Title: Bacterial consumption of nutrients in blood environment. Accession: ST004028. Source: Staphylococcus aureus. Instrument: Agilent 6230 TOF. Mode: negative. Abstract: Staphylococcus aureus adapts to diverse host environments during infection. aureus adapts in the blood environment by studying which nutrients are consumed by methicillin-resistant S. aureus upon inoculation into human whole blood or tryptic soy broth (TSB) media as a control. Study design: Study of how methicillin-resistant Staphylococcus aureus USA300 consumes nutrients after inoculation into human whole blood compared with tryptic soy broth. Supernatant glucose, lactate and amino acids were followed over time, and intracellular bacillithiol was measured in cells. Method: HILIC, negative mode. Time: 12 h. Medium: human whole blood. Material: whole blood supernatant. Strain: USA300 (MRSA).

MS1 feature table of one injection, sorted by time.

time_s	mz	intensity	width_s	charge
460	942.755	6.3e3	21	1
461	840.780	2.4e4	127	-
461	722.820	8.7e3	32	1
461	764.800	7.1e3	29	-
461	874.770	7.0e3	18	-
462	908.767	1.5e4	127	-
462	1128.697	7.2e3	118	-
462	696.813	7.1e3	31	-
463	806.781	8.0e3	13	1
465	738.792	8.4e3	10	-
465	621.852	6.3e3	45	-
465	334.921	6.0e3	34	-
466	554.857	8.4e3	154	-
466	182.985	6.6e3	10	-
466	916.740	6.2e3	53	-
467	992.728	1.2e4	105	-
467	136.988	7.5e3	34	-
468	857.758	7.6e3	78	-
468	848.763	6.7e3	18	-
468	926.745	6.5e3	70	-
469	1026.709	6.1e3	15	1
471	924.741	1.5e4	94	-
471	806.765	8.9e3	6	1
471	311.167	7.5e3	48	-
471	942.735	7.3e3	14	-
471	1010.714	6.1e3	66	-
472	790.777	1.0e4	89	-
473	670.797	6.4e3	7	-
474	888.704	1.1e4	50	-
474	502.843	8.2e3	73	-
474	789.772	7.8e3	101	-
474	1108.648	6.2e3	45	-
475	652.792	2.4e4	68	-
475	712.786	7.9e3	62	-
475	266.933	7.7e3	24	-
475	637.824	7.3e3	135	-
475	754.762	7.1e3	42	-
476	904.687	5.9e3	31	-
477	364.869	1.4e4	61	-
477	1038.013	7.1e3	13	-
